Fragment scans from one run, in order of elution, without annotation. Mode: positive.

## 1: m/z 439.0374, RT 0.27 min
│ Peak m/z │ abundance │
│ 96.9212 │ 25 │
│ 98.9175 │ 5 │
│ 112.8953 │ 3 │
│ 114.8922 │ 3 │
│ 185.0405 │ 18 │
│ 203.0523 │ 44 │
│ 204.0567 │ 3 │
│ 245.0492 │ 2 │
│ 247.0429 │ 3 │
│ 261.0617 │ 3 │
│ 277.0940 │ 2 │
│ 321.1138 │ 2 │
│ 365.1050 │ 100 │
│ 366.1097 │ 18 │
│ 367.1042 │ 2 │
│ 381.0803 │ 11 │

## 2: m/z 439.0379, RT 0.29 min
│ Peak m/z │ abundance │
│ 96.9216 │ 26 │
│ 98.9200 │ 11 │
│ 185.0413 │ 17 │
│ 203.0525 │ 41 │
│ 204.0571 │ 5 │
│ 219.0238 │ 3 │
│ 247.0420 │ 13 │
│ 261.0562 │ 5 │
│ 277.0922 │ 7 │
│ 365.1056 │ 100 │
│ 366.1071 │ 13 │
│ 381.0775 │ 13 │

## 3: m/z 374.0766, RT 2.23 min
│ Peak m/z │ abundance │
│ 89.0393 │ 3 │
│ 107.0490 │ 2 │
│ 117.0335 │ 7 │
│ 124.9916 │ 3 │
│ 135.0451 │ 20 │
│ 136.0479 │ 3 │
│ 143.0021 │ 3 │
│ 145.0284 │ 13 │
│ 161.0122 │ 4 │
│ 163.0391 │ 100 │
│ 164.0425 │ 7 │
│ 165.0445 │ 2 │
│ 185.0125 │ 3 │
│ 187.0272 │ 2 │
│ 203.0237 │ 3 │
│ 213.0078 │ 2 │
│ 231.0171 │ 6 │
│ 237.0073 │ 3 │
│ 249.0267 │ 5 │
│ 255.0193 │ 7 │
│ 267.0379 │ 3 │
│ 273.0279 │ 15 │
│ 274.0286 │ 2 │

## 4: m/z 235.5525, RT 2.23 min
│ Peak m/z │ abundance │
│ 89.0360 │ 5 │
│ 117.0347 │ 18 │
│ 124.9921 │ 11 │
│ 135.0440 │ 41 │
│ 142.9979 │ 14 │
│ 145.0293 │ 23 │
│ 151.0146 │ 7 │
│ 161.0144 │ 12 │
│ 163.0399 │ 100 │
│ 164.0453 │ 5 │
│ 185.0126 │ 6 │
│ 187.0234 │ 5 │
│ 189.0076 │ 8 │
│ 207.0179 │ 5 │
│ 213.0107 │ 8 │
│ 231.0196 │ 13 │

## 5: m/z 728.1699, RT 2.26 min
│ Peak m/z │ abundance │
│ 163.0392 │ 35 │
│ 164.0412 │ 3 │
│ 355.1037 │ 5 │
│ 359.0731 │ 2 │
│ 374.0760 │ 5 │
│ 377.0850 │ 100 │
│ 378.0875 │ 12 │
│ 585.1124 │ 3 │

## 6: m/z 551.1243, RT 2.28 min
│ Peak m/z │ abundance │
│ 135.0438 │ 4 │
│ 145.0285 │ 5 │
│ 163.0392 │ 100 │
│ 164.0423 │ 10 │
│ 231.0191 │ 2 │
│ 249.0263 │ 3 │
│ 255.0191 │ 3 │
│ 267.0394 │ 2 │
│ 273.0308 │ 5 │
│ 369.0528 │ 3 │
│ 374.0777 │ 5 │
│ 387.0599 │ 3 │
│ 393.0479 │ 4 │
│ 405.0719 │ 3 │
│ 411.0598 │ 14 │
│ 412.0618 │ 2 │
│ 423.0863 │ 3 │
│ 429.0715 │ 18 │
│ 430.0740 │ 3 │
│ 447.0785 │ 3 │

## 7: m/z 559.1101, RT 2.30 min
│ Peak m/z │ abundance │
│ 135.0386 │ 5 │
│ 145.0281 │ 5 │
│ 163.0388 │ 100 │
│ 164.0417 │ 6 │
│ 302.9948 │ 8 │
│ 330.9898 │ 4 │
│ 363.0121 │ 4 │
│ 377.0865 │ 13 │
│ 378.9869 │ 7 │
│ 409.0202 │ 19 │
│ 410.0227 │ 4 │

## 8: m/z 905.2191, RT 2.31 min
│ Peak m/z │ abundance │
│ 163.0391 │ 100 │
│ 164.0442 │ 8 │
│ 374.0769 │ 81 │
│ 375.0809 │ 9 │
│ 411.0497 │ 4 │
│ 429.0756 │ 6 │
│ 549.1064 │ 2 │
│ 551.1235 │ 50 │
│ 551.6267 │ 29 │
│ 552.1247 │ 8 │
│ 552.6271 │ 3 │
│ 553.1272 │ 4 │
│ 553.6365 │ 2 │
│ 567.1091 │ 5 │
│ 585.1158 │ 20 │
│ 586.1234 │ 4 │
│ 747.1396 │ 24 │
│ 748.1457 │ 6 │
│ 749.1465 │ 3 │

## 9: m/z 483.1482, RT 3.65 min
│ Peak m/z │ abundance │
│ 161.0602 │ 10 │
│ 163.0366 │ 6 │
│ 193.0871 │ 6 │
│ 303.0460 │ 6 │
│ 304.0624 │ 7 │
│ 379.1346 │ 5 │
│ 439.1567 │ 24 │
│ 440.1628 │ 11 │
│ 481.2622 │ 100 │
│ 483.1442 │ 29 │

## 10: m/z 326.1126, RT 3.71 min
│ Peak m/z │ abundance │
│ 85.0265 │ 7 │
│ 98.9753 │ 8 │
│ 115.0073 │ 7 │
│ 133.0181 │ 5 │
│ 177.0086 │ 8 │
│ 225.0781 │ 5 │
│ 241.1128 │ 9 │
│ 243.0836 │ 5 │
│ 249.0823 │ 12 │
│ 267.0929 │ 26 │
│ 268.0953 │ 6 │
│ 283.1168 │ 4 │
│ 285.1021 │ 100 │
│ 286.1055 │ 18 │
│ 287.0996 │ 5 │
│ 289.0966 │ 4 │
│ 309.1030 │ 14 │

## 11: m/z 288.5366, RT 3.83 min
│ Peak m/z │ abundance │
│ 123.0080 │ 35 │
│ 153.0183 │ 100 │
│ 241.0510 │ 40 │
│ 269.0446 │ 30 │

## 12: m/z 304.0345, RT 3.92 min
│ Peak m/z │ abundance │
│ 137.0258 │ 49 │
│ 153.0201 │ 100 │
│ 158.9932 │ 23 │
│ 165.0185 │ 42 │
│ 183.0270 │ 32 │
│ 201.0580 │ 44 │
│ 203.0144 │ 20 │
│ 219.0130 │ 18 │
│ 229.0503 │ 73 │
│ 230.0452 │ 28 │
│ 257.0452 │ 90 │
│ 274.0461 │ 26 │
│ 285.0415 │ 61 │

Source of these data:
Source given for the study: food metagenome
Instrument: maXis
Study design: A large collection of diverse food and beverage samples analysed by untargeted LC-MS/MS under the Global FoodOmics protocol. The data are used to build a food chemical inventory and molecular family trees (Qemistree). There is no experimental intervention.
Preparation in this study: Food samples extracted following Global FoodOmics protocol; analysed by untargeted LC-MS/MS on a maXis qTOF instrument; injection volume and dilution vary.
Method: dilution 1x
Material: romaine lettuce
Study: GFOP - subsets - Qemistree
Accession: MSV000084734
